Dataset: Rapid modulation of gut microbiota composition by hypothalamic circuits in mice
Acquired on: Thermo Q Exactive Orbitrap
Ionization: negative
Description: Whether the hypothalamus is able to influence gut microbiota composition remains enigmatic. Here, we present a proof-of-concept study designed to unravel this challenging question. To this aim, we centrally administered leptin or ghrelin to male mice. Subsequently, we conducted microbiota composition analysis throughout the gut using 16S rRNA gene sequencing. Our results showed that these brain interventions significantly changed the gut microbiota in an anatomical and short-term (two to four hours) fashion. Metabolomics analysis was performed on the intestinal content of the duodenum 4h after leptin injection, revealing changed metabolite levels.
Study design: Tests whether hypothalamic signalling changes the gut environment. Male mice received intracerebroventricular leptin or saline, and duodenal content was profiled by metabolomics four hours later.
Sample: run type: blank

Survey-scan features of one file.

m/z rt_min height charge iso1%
140.9873 5.32 6.6e4 - -
182.9682 5.32 3.0e4 - -
128.9955 5.32 2.8e4 - -
424.1769 5.32 2.7e4 - -
180.0344 5.32 2.5e4 - -
122.0372 5.32 1.7e4 - -
228.9851 5.38 2.3e5 - -
84.0096 5.38 1.4e5 - -
90.9802 5.38 1.1e5 - -
514.2838 5.38 1.1e5 1 33
229.0857 5.38 4.2e4 - -
149.9893 5.38 4.0e4 - -
166.8617 5.38 3.8e4 - -
252.9418 5.38 3.2e4 - -
166.0552 5.38 3.1e4 - -
147.0165 5.38 2.9e4 - -
99.0095 5.38 2.6e4 - -
213.0001 5.38 2.6e4 - -
266.1509 5.38 2.0e4 - -
201.1255 5.38 1.9e4 - -
140.0366 5.43 8.2e4 - -
182.9232 5.43 8.2e4 - -
193.8802 5.43 6.9e4 - -
155.0110 5.43 4.4e4 - -
419.0110 5.43 4.4e4 - -
268.0047 5.43 4.2e4 - -
112.8974 5.43 2.7e4 - -
167.9045 5.43 2.4e4 - -
327.2335 5.43 2.0e4 - -
110.9867 5.43 1.6e4 - -
182.9251 5.48 3.6e4 - -
175.0621 5.48 3.4e4 - -
179.0575 5.48 2.5e4 - -
91.0284 5.54 1.2e5 - -
169.8351 5.54 9.0e4 - -
171.0674 5.54 4.5e4 - -
293.1776 5.54 4.5e4 - -
156.0676 5.54 3.4e4 - -
258.8194 5.54 2.1e4 - -
159.0674 5.59 8.1e4 - -
